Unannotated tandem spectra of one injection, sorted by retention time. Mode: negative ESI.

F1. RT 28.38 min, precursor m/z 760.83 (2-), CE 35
++++, > 70 % at m/z 737.60.
+++, 30–70 % at m/z 714.77.

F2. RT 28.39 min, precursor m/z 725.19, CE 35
++++, > 70 % at m/z 677.78.
+++, 30–70 % at m/z 593.04,575.06,284.01.
++, 10–30 % at m/z 285.00,676.77,594.13,254.98,327.06,576.14,678.90,609.06.
+, ≤ 10 % at m/z 309.07,610.16,257.15,286.04.

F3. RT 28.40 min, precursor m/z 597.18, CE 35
++++, > 70 % at m/z 476.93.
+++, 30–70 % at m/z 357.08,387.02.
++, 10–30 % at m/z 578.99,417.09,477.99,459.07,388.09,358.07,507.15.
+, ≤ 10 % at m/z 489.08,418.09,579.94.

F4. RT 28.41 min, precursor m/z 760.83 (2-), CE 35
++++, > 70 % at m/z 737.63.
+++, 30–70 % at m/z 714.63.
++, 10–30 % at m/z 715.26.

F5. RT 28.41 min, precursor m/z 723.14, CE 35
++++, > 70 % at m/z 676.72.
++, 10–30 % at m/z 609.02.
+, ≤ 10 % at m/z 593.19,575.08.

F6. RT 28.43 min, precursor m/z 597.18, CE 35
++++, > 70 % at m/z 477.01.
+++, 30–70 % at m/z 357.04,387.07.
++, 10–30 % at m/z 477.99,579.09,417.10,358.15,459.01,489.16,388.11,507.01.
+, ≤ 10 % at m/z 433.00,580.13.

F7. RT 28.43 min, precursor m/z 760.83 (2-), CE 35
++++, > 70 % at m/z 737.64.
+++, 30–70 % at m/z 714.79.

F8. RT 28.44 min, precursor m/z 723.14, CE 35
++++, > 70 % at m/z 676.80.
++, 10–30 % at m/z 609.05.

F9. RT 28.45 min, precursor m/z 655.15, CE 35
++++, > 70 % at m/z 633.10.
++, 10–30 % at m/z 634.03.
+, ≤ 10 % at m/z 635.00.

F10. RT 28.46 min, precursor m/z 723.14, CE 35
++++, > 70 % at m/z 676.71.
++, 10–30 % at m/z 609.07.

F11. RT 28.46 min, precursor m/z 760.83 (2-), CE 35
++++, > 70 % at m/z 737.46.
+++, 30–70 % at m/z 714.58.
++, 10–30 % at m/z 738.16,715.26.

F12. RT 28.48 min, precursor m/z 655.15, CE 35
++++, > 70 % at m/z 633.05.
+++, 30–70 % at m/z 634.03.
+, ≤ 10 % at m/z 635.03.

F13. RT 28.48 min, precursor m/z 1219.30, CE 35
++++, > 70 % at m/z 609.04.

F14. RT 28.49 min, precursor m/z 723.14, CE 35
++++, > 70 % at m/z 676.78.
++, 10–30 % at m/z 609.07.

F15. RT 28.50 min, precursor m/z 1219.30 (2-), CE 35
++++, > 70 % at m/z 609.01.

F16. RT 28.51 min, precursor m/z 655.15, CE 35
++++, > 70 % at m/z 633.00.
++, 10–30 % at m/z 634.01.
+, ≤ 10 % at m/z 635.02.

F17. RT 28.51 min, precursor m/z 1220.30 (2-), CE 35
++++, > 70 % at m/z 609.07.
++, 10–30 % at m/z 610.05.

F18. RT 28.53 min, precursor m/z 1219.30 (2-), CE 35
++++, > 70 % at m/z 609.12.

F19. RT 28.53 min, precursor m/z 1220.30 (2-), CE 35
++++, > 70 % at m/z 609.05.
++, 10–30 % at m/z 610.05.

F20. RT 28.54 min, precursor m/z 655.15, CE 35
++++, > 70 % at m/z 633.05.
++, 10–30 % at m/z 634.00.

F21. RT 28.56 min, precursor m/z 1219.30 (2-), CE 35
++++, > 70 % at m/z 609.05.

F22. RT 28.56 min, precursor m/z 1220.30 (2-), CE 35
++++, > 70 % at m/z 609.07.
++, 10–30 % at m/z 610.19.

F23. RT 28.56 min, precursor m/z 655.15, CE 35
++++, > 70 % at m/z 632.99.
++, 10–30 % at m/z 633.99.

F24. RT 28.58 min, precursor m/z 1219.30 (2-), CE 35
++++, > 70 % at m/z 609.03.

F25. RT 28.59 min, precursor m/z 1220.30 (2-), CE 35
++++, > 70 % at m/z 609.08.
++, 10–30 % at m/z 610.14.

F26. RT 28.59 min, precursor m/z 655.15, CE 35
++++, > 70 % at m/z 633.05.
++, 10–30 % at m/z 634.00.
+, ≤ 10 % at m/z 634.99.

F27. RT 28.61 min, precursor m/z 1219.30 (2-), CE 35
++++, > 70 % at m/z 609.07.

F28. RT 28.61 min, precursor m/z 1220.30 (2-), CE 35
++++, > 70 % at m/z 609.05.
++, 10–30 % at m/z 610.05.

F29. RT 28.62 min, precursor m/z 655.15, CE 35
++++, > 70 % at m/z 633.01.
++, 10–30 % at m/z 634.06.

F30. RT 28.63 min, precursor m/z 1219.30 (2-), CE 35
++++, > 70 % at m/z 609.11.

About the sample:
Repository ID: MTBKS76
